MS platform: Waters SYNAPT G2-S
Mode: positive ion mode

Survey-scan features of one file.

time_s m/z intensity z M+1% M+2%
388 348.900 1.7e2 - - -
389 432.877 3.3e2 - - -
389 283.929 2.7e2 - - -
389 182.984 2.4e2 - - -
389 210.911 2.1e2 - - -
390 384.935 3.3e2 - - -
390 448.880 2.9e2 - - -
390 398.894 2.1e2 - - -
391 236.975 4.5e2 - - -
391 396.880 2.9e2 - - -
391 413.867 2.6e2 - - -
392 372.883 3.6e2 3 59 -
392 100.957 2.9e2 - - -
392 229.933 2.8e2 - - -
392 502.827 1.6e2 - - -
393 286.932 3.7e2 - - -
393 259.967 3.4e2 - - -
393 229.141 3.2e2 - - -
393 492.818 2.8e2 - - -
393 356.936 2.6e2 - - -
393 281.985 2.5e2 - - -
394 575.817 5.1e2 - - -
394 300.924 4.8e2 - - -
394 200.974 3.5e2 - - -
394 410.890 3.0e2 - - -
394 160.007 2.4e2 - - -
394 264.970 1.5e2 - - -
395 308.909 5.7e2 - - -
395 346.908 4.8e2 - - -
395 122.019 4.7e2 - - -
395 166.970 4.3e2 - - -
395 330.931 4.2e2 - - -
395 286.958 2.8e2 - - -
396 205.919 4.1e2 - - -
396 208.992 3.6e2 - - -
396 384.929 3.6e2 - - -
396 406.904 3.3e2 - - -
396 314.895 3.0e2 - - -
396 512.829 2.3e2 - - -
396 515.836 2.3e2 - - -
396 111.969 2.1e2 - - -
396 357.211 2.0e2 - - -
396 353.902 1.8e2 - - -
397 306.912 5.7e2 - - -
397 328.930 3.9e2 - - -
397 294.928 3.7e2 - - -
397 452.845 3.4e2 - - -
397 456.872 2.5e2 - - -
397 170.990 2.3e2 - - -
397 358.928 2.2e2 - - -
397 173.991 2.2e2 - - -
397 272.941 2.1e2 - - -
397 328.901 2.1e2 - - -
397 219.924 1.7e2 - - -
398 422.883 5.2e2 - - -
398 364.870 4.3e2 - - -
398 244.949 4.2e2 - - -
398 170.097 3.6e2 - - -
398 324.896 3.6e2 - - -
398 420.873 2.8e2 - - -
398 356.889 2.4e2 - - -
398 490.848 2.4e2 - - -
398 213.956 2.1e2 - - -
398 468.885 1.7e2 - - -
399 130.992 3.8e2 - - -
399 576.813 3.2e2 - - -
399 374.902 3.1e2 - - -
399 286.897 2.5e2 - - -
399 281.968 2.4e2 - - -
399 428.853 2.0e2 - - -
400 214.915 4.0e2 - - -
400 292.931 3.7e2 - - -
400 394.877 3.5e2 - - -
400 400.898 2.8e2 - - -
400 364.883 2.7e2 - - -
400 246.947 2.7e2 - - -
400 360.862 2.6e2 - - -
400 270.917 2.6e2 - - -
400 416.857 2.5e2 - - -
400 339.936 2.4e2 - - -
400 434.848 2.3e2 - - -
400 290.937 2.3e2 - - -
400 230.958 2.1e2 - - -
400 226.952 2.0e2 - - -
401 228.969 5.1e2 - - -
401 366.880 4.8e2 - - -
401 208.911 4.6e2 - - -
401 394.885 4.0e2 - - -
401 328.881 3.6e2 - - -
401 402.900 3.0e2 - - -
401 202.962 2.9e2 - - -
401 380.899 2.9e2 - - -
401 148.019 2.5e2 - - -
401 111.011 1.8e2 - - -
402 350.878 4.8e2 - - -
402 344.900 4.2e2 - - -
402 460.873 3.6e2 - - -
402 352.911 3.3e2 - - -
402 194.937 2.6e2 - - -
402 318.864 2.6e2 - - -
402 212.932 2.5e2 - - -
402 280.911 1.8e2 - - -
403 350.882 5.6e2 - - -
403 423.219 3.6e2 - - -
403 480.863 2.4e2 - - -
403 355.874 2.4e2 - - -
403 242.951 2.3e2 - - -
403 503.908 2.1e2 - - -
403 293.213 1.7e2 - - -
404 294.906 4.8e2 - - -
404 251.960 4.0e2 - - -
404 276.232 3.7e2 - - -
404 416.866 3.4e2 - - -
404 214.928 3.1e2 - - -
404 430.885 3.1e2 - - -
404 210.989 2.7e2 - - -
404 550.344 2.6e2 - - -
404 106.005 2.4e2 - - -
404 319.225 2.3e2 - - -
404 398.891 2.3e2 - - -
404 190.980 2.2e2 - - -
405 314.899 4.4e2 - - -
405 500.842 3.7e2 - - -
405 284.895 3.6e2 - - -
405 314.925 2.6e2 - - -
405 467.247 2.4e2 - - -
405 333.206 1.9e2 - - -
407 234.913 5.3e2 - - -
407 244.940 5.2e2 - - -
407 290.075 5.2e2 - - -
407 428.899 4.7e2 - - -
407 250.177 4.0e2 - - -
407 410.858 2.7e2 - - -
407 408.915 2.5e2 - - -
407 329.886 2.4e2 - - -
407 406.871 2.2e2 - - -
407 162.950 2.1e2 - - -
408 305.904 4.1e2 - - -
408 506.316 3.0e2 - - -
408 174.128 2.1e2 - - -
409 310.922 4.8e2 - - -
409 346.903 4.0e2 - - -
409 104.071 3.1e2 - - -
409 150.113 3.0e2 - - -
409 635.773 2.2e2 - - -
409 176.966 2.2e2 - - -
409 243.950 1.9e2 - - -
410 229.934 2.3e2 - - -
410 438.887 2.1e2 - - -
410 436.905 1.7e2 - - -
410 364.903 1.3e2 - - -
411 432.851 4.0e2 - - -
411 302.890 3.7e2 - - -
411 286.931 3.5e2 - - -
411 170.096 3.1e2 - - -
411 454.848 2.6e2 - - -
411 404.871 2.2e2 - - -
411 360.864 2.0e2 - - -
411 436.864 1.8e2 - - -
412 268.958 4.9e2 - - -
412 327.931 3.5e2 - - -
412 302.923 3.0e2 - - -
412 390.943 2.5e2 - - -
412 316.904 2.2e2 - - -
412 149.074 2.1e2 - - -
412 508.865 2.1e2 - - -
412 206.954 2.1e2 - - -
413 328.932 4.0e2 - - -
413 252.943 3.8e2 - - -
413 402.874 3.6e2 - - -
413 240.925 3.0e2 - - -
413 454.897 2.7e2 - - -
413 226.950 2.5e2 - - -
413 335.913 1.4e2 - - -
414 257.968 4.5e2 - - -
414 296.916 4.4e2 - - -
414 192.976 4.3e2 - - -
414 430.870 3.4e2 - - -
414 413.866 2.1e2 - - -
414 412.890 1.9e2 - - -
414 182.984 1.9e2 - - -
414 362.880 1.6e2 - - -
415 432.847 3.6e2 - - -
415 272.935 3.5e2 - - -
415 384.934 3.2e2 - - -
415 414.839 3.1e2 - - -
415 256.964 3.0e2 - - -
415 430.887 2.6e2 - - -
415 175.968 2.6e2 - - -
415 173.079 2.4e2 - - -
415 282.981 2.1e2 - - -
415 291.142 2.0e2 - - -
415 112.007 2.0e2 - - -
415 195.913 1.9e2 - - -
416 392.881 5.7e2 - - -
416 306.902 5.0e2 - - -
416 234.940 3.1e2 - - -
416 398.909 2.6e2 - - -
416 220.936 2.6e2 - - -
416 228.934 2.5e2 - - -
416 489.289 2.3e2 - - -
416 302.934 2.1e2 - - -
416 290.938 1.9e2 - - -
416 145.986 1.9e2 - - -
417 279.909 2.9e2 - - -
417 452.841 2.8e2 - - -
417 420.891 2.6e2 - - -
418 346.905 4.3e2 - - -
418 215.994 3.9e2 - - -
418 283.928 2.4e2 - - -
418 240.952 2.4e2 - - -
418 332.927 1.7e2 - - -
419 327.919 4.4e2 - - -
419 328.888 3.9e2 - - -
419 329.927 3.8e2 - - -
419 494.889 3.1e2 - - -
419 292.931 2.9e2 - - -
419 230.889 2.9e2 - - -
419 357.211 2.4e2 - - -
419 498.832 1.8e2 - - -
420 413.262 5.4e2 - - -
420 229.103 5.2e2 - - -
420 136.062 4.8e2 - - -
420 296.955 3.5e2 - - -
420 274.932 3.0e2 - - -
420 301.920 2.3e2 - - -
420 284.892 2.2e2 - - -
420 265.015 2.2e2 - - -
420 172.018 2.1e2 - - -
420 538.861 2.1e2 - - -
420 286.958 2.0e2 - - -
420 212.931 1.8e2 - - -
421 401.238 3.6e2 - - -
421 240.929 2.5e2 - - -
421 215.087 2.3e2 - - -
421 132.965 2.3e2 - - -
421 245.136 2.2e2 - - -
421 281.969 1.9e2 - - -
421 256.941 1.7e2 - - -
421 133.086 1.5e2 - - -
421 420.864 1.2e2 - - -
422 244.936 3.7e2 - - -
422 380.916 3.4e2 - - -
422 368.886 3.3e2 - - -
422 406.912 2.7e2 - - -
422 406.872 2.5e2 - - -
422 180.976 2.2e2 - - -
422 360.895 2.1e2 - - -
422 295.226 1.8e2 - - -
422 111.969 1.4e2 - - -
423 558.418 4.7e2 - - -
423 238.984 4.1e2 - - -
423 402.899 3.8e2 - - -
423 284.924 3.4e2 - - -
423 438.861 3.0e2 - - -
423 196.950 3.0e2 - - -
423 374.902 2.6e2 - - -
423 248.931 2.5e2 - - -
423 366.880 2.4e2 - - -
423 635.779 2.3e2 - - -
423 394.874 2.0e2 - - -
424 167.959 4.2e2 - - -
424 321.240 2.6e2 - - -
424 280.942 2.5e2 - - -
424 251.958 2.4e2 - - -
424 118.980 2.4e2 - - -
424 430.866 2.4e2 - - -
424 410.893 2.2e2 - - -
424 286.928 2.2e2 - - -
425 338.887 5.5e2 - - -
425 290.925 3.0e2 - - -
425 294.906 3.0e2 - - -
425 364.870 2.5e2 - - -
425 322.922 2.5e2 - - -
425 226.952 1.9e2 - - -
425 328.876 1.8e2 - - -
425 209.153 1.6e2 - - -
427 438.866 4.5e2 - - -
427 575.811 4.2e2 - - -
427 117.980 3.9e2 - - -
427 416.865 3.4e2 - - -
427 236.990 3.0e2 - - -
427 214.913 2.9e2 - - -
427 492.817 2.8e2 - - -
427 284.895 2.8e2 - - -
427 319.933 2.0e2 - - -
427 274.940 1.6e2 - - -
428 268.954 5.3e2 - - -
428 350.880 4.7e2 - - -
428 324.882 4.3e2 - - -
428 314.928 3.7e2 - - -
428 146.031 3.0e2 - - -
428 244.942 2.9e2 - - -
428 262.255 2.6e2 - - -
428 230.965 1.9e2 - - -
429 141.983 4.0e2 - - -
429 272.942 3.9e2 - - -
429 576.811 2.7e2 - - -
429 258.966 2.3e2 - - -
429 370.881 2.2e2 - - -
430 284.936 4.9e2 - - -
430 180.974 3.1e2 - - -
430 240.923 2.3e2 - - -
430 200.974 2.3e2 - - -
430 372.900 1.7e2 - - -
431 383.242 3.4e2 - - -
431 198.941 3.1e2 - - -
431 210.913 3.0e2 - - -
431 170.962 2.6e2 - - -
431 274.934 2.5e2 - - -
431 234.907 2.0e2 - - -
431 304.917 1.9e2 - - -
432 308.909 5.4e2 - - -
432 258.923 3.1e2 - - -
432 432.852 3.1e2 - - -
432 290.936 2.7e2 - - -
432 249.940 2.6e2 - - -
432 248.930 2.5e2 - - -
432 251.959 2.3e2 - - -
432 139.963 2.2e2 - - -
432 122.968 2.2e2 - - -
433 246.934 4.9e2 - - -
433 168.967 3.0e2 - - -
433 230.889 2.8e2 - - -
433 314.900 2.6e2 - - -
433 283.263 2.1e2 - - -
433 266.918 1.8e2 - - -
434 236.979 3.5e2 - - -
434 346.309 2.4e2 - - -
434 148.017 2.0e2 - - -
434 348.903 2.0e2 - - -
434 284.293 1.8e2 - - -
435 292.072 2.2e2 - - -
435 272.936 1.8e2 - - -
435 594.370 1.8e2 - - -
436 342.238 2.8e2 - - -
436 322.907 2.4e2 - - -
436 152.979 2.3e2 - - -
436 376.898 1.4e2 - - -
436 492.813 1.3e2 - - -
437 202.961 3.9e2 - - -
437 401.237 3.6e2 - - -
437 293.173 3.5e2 - - -
437 258.962 3.4e2 - - -
437 346.908 3.2e2 - - -
437 214.126 3.2e2 - - -
437 407.951 2.5e2 - - -
437 168.949 2.5e2 - - -
437 462.289 2.2e2 - - -
437 412.888 2.1e2 - - -
437 406.910 2.1e2 - - -
437 446.267 1.6e2 - - -
437 380.917 1.5e2 - - -
438 616.461 5.2e2 - - -
438 344.899 3.3e2 - - -
438 205.920 3.0e2 - - -
438 286.913 3.0e2 - - -
438 270.918 2.7e2 - - -
438 318.865 2.5e2 - - -
438 115.964 2.0e2 - - -
438 244.944 1.9e2 - - -
438 145.986 1.9e2 - - -
440 423.220 3.4e2 - - -
440 318.898 3.1e2 - - -
440 456.872 2.6e2 - - -
440 302.929 2.0e2 - - -
440 249.048 1.9e2 - - -
440 265.015 1.7e2 - - -
440 260.965 1.6e2 - - -
440 416.837 1.4e2 - - -
440 490.852 1.3e2 - - -
441 241.953 4.7e2 - - -
441 212.931 3.1e2 - - -
441 229.933 2.7e2 - - -
441 358.925 2.6e2 - - -
441 294.909 2.3e2 - - -
441 175.968 2.0e2 - - -
441 305.245 1.7e2 - - -
442 284.934 3.9e2 - - -
442 296.953 2.5e2 - - -
442 426.907 2.1e2 - - -
442 268.266 1.8e2 - - -
443 438.872 3.9e2 - - -
443 445.262 2.4e2 - - -
443 147.031 2.2e2 - - -
443 198.940 2.1e2 - - -
443 396.914 1.8e2 - - -
443 112.967 1.8e2 - - -
444 312.175 2.7e2 - - -
444 250.912 2.3e2 - - -
445 168.955 5.4e2 - - -
445 123.015 2.2e2 - - -
445 333.204 1.8e2 - - -
445 408.910 1.5e2 - - -
446 280.264 3.0e2 - - -
446 282.978 2.8e2 - - -
446 366.877 2.8e2 - - -
446 305.266 2.8e2 - - -
446 248.931 2.2e2 - - -
446 270.915 2.1e2 - - -
